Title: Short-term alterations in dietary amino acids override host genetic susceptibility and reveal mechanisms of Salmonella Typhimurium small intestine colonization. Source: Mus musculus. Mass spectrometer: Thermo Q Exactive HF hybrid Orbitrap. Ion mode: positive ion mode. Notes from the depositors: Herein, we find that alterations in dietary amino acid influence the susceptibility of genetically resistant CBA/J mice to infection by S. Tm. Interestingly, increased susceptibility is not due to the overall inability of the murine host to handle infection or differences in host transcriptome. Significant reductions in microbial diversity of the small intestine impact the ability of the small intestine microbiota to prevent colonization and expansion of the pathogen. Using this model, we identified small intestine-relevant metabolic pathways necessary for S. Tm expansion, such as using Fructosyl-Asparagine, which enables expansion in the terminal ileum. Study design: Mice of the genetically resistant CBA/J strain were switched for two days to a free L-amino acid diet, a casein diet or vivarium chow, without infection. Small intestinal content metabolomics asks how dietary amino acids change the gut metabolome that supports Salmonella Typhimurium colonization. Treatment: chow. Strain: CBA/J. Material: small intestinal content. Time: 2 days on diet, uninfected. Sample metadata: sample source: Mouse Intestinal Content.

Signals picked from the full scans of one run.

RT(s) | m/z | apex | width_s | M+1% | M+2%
488 | 95.0606 | 1.8e7 | 2 | 6 | -
488 | 112.0868 | 5.6e7 | 2 | 6 | -
489 | 112.0868 | 5.3e7 | 2 | - | -
489 | 95.0606 | 1.8e7 | 4 | - | -
491 | 204.0980 | 6.0e6 | 5 | 8 | -
491 | 176.1031 | 3.9e6 | 2 | - | -
492 | 112.0868 | 2.1e7 | 1 | - | -
492 | 288.2029 | 8.6e6 | 5 | 12 | -
492 | 112.0868 | 2.3e7 | 3 | - | -
492 | 229.1296 | 5.9e6 | 2 | - | -
492 | 176.1030 | 4.6e6 | 1 | - | -
494 | 255.1451 | 9.0e6 | 5 | 12 | -
495 | 229.1296 | 9.9e6 | 3 | 10 | -
496 | 229.1296 | 1.0e7 | 3 | 9 | -
497 | 379.1209 | 4.8e6 | 6 | 14 | -
497 | 374.1655 | 7.1e6 | 4 | 15 | -
498 | 288.2281 | 4.5e6 | 5 | 15 | -
498 | 360.1498 | 1.0e7 | 6 | 13 | 6
499 | 180.0867 | 4.7e6 | 3 | 7 | -
499 | 269.1608 | 5.2e6 | 4 | 13 | -
501 | 155.0928 | 4.2e6 | 3 | 6 | -
503 | 288.2029 | 2.9e7 | 5 | 12 | 1
503 | 151.6256 | 1.1e7 | 1 | - | -
505 | 131.1292 | 7.9e6 | 5 | 5 | -
505 | 188.1758 | 4.2e6 | 5 | 10 | -
505 | 151.6255 | 2.2e8 | 1 | 13 | -
505 | 187.1441 | 4.0e6 | 1 | 12 | -
506 | 277.1029 | 5.2e6 | 5 | 11 | -
507 | 151.6255 | 3.6e8 | 1 | 17 | -
507 | 360.1498 | 1.7e7 | 5 | 13 | -
508 | 151.6255 | 4.1e8 | 1 | 1 | -
508 | 302.2437 | 7.3e7 | 5 | 15 | 1
508 | 243.1703 | 4.9e6 | 5 | - | -
508 | 218.1136 | 7.1e6 | 5 | 8 | 2
509 | 248.1241 | 6.0e6 | 5 | 11 | -
509 | 134.0448 | 5.0e6 | 1 | - | -
509 | 374.1655 | 6.3e6 | 4 | 15 | -
511 | 490.1765 | 6.7e6 | 4 | 21 | 5
511 | 204.0980 | 5.6e6 | 4 | 8 | 2
511 | 134.0448 | 9.9e6 | 6 | 4 | 1
511 | 987.4829 | 9.3e6 | 5 | 92 | -
512 | 276.1190 | 5.9e6 | 5 | 12 | 3
515 | 260.1969 | 1.1e7 | 5 | 13 | -
515 | 205.0820 | 7.2e6 | 5 | 8 | 2
516 | 144.6178 | 7.0e6 | 3 | - | -
517 | 288.2281 | 5.7e6 | 5 | 15 | -
517 | 168.0768 | 8.1e6 | 11 | 8 | -
518 | 86.0968 | 6.0e6 | 1 | - | -
518 | 274.1872 | 5.2e6 | 5 | - | -
518 | 473.2830 | 4.6e6 | 5 | 19 | 3
519 | 225.1234 | 7.3e6 | 5 | 11 | -
519 | 86.0968 | 1.2e7 | 2 | - | -
519 | 174.0762 | 4.7e6 | 4 | 8 | -
520 | 206.1520 | 4.3e6 | 8 | 3 | -
520 | 103.1231 | 6.0e6 | 5 | 6 | -
521 | 86.0969 | 1.2e7 | 4 | 6 | -
521 | 373.2444 | 2.6e7 | 5 | 18 | 2
521 | 187.1260 | 1.4e7 | 5 | 19 | -
524 | 260.1968 | 5.7e6 | 5 | 13 | -
525 | 246.1812 | 4.7e6 | 5 | - | -
526 | 357.2494 | 3.6e7 | 7 | 18 | 2
526 | 179.1285 | 3.4e7 | 6 | 18 | -
529 | 255.1451 | 2.9e7 | 5 | 13 | -
529 | 189.1598 | 5.2e6 | 1 | - | -
530 | 276.1190 | 4.1e6 | 5 | 11 | -
531 | 189.1598 | 1.9e7 | 2 | 0 | -
532 | 274.1873 | 8.1e6 | 5 | 12 | -
532 | 304.1615 | 5.0e6 | 5 | 11 | -
533 | 189.1598 | 2.5e7 | 2 | 10 | 1
533 | 388.2553 | 2.8e7 | 5 | 19 | -
533 | 246.1813 | 5.0e6 | 5 | 11 | -
534 | 442.7454 | 3.9e6 | 5 | 39 | -
536 | 275.1349 | 2.6e7 | 5 | 11 | 1
537 | 253.1295 | 7.4e6 | 4 | - | -
537 | 522.2030 | 6.7e6 | 5 | 22 | -
538 | 253.1295 | 7.9e6 | 4 | 12 | -
543 | 246.1813 | 7.2e6 | 5 | 13 | -
543 | 263.0875 | 5.0e6 | 6 | 11 | 2
544 | 272.1717 | 6.6e6 | 9 | 13 | -
544 | 234.1086 | 6.0e6 | 5 | 8 | -
547 | 191.0663 | 7.0e6 | 4 | 7 | 1
547 | 261.1194 | 6.3e6 | 2 | - | -
547 | 227.1139 | 1.6e7 | 2 | - | -
547 | 750.8831 | 7.1e6 | 6 | 85 | -
548 | 227.1139 | 2.0e7 | 1 | 9 | 1
549 | 522.2030 | 2.6e7 | 5 | 19 | 5
549 | 175.1190 | 1.0e7 | 1 | - | -
549 | 347.2288 | 5.6e6 | 3 | 17 | -
549 | 156.0768 | 3.4e7 | 2 | - | -
550 | 329.1567 | 4.8e6 | 3 | 13 | -
550 | 156.0768 | 4.2e7 | 2 | 7 | 1
550 | 110.0712 | 6.2e6 | 4 | 7 | -
551 | 175.1190 | 1.7e8 | 1 | - | -
552 | 176.1225 | 1.4e7 | 1 | - | -
553 | 175.1189 | 2.7e8 | 2 | 7 | -
553 | 434.1867 | 1.6e7 | 5 | 18 | 3
553 | 176.1161 | 4.1e6 | 3 | 8 | -
553 | 417.1601 | 4.4e6 | 5 | - | -
554 | 349.2305 | 8.3e6 | 4 | 12 | 1
556 | 156.0768 | 1.5e7 | 2 | - | -
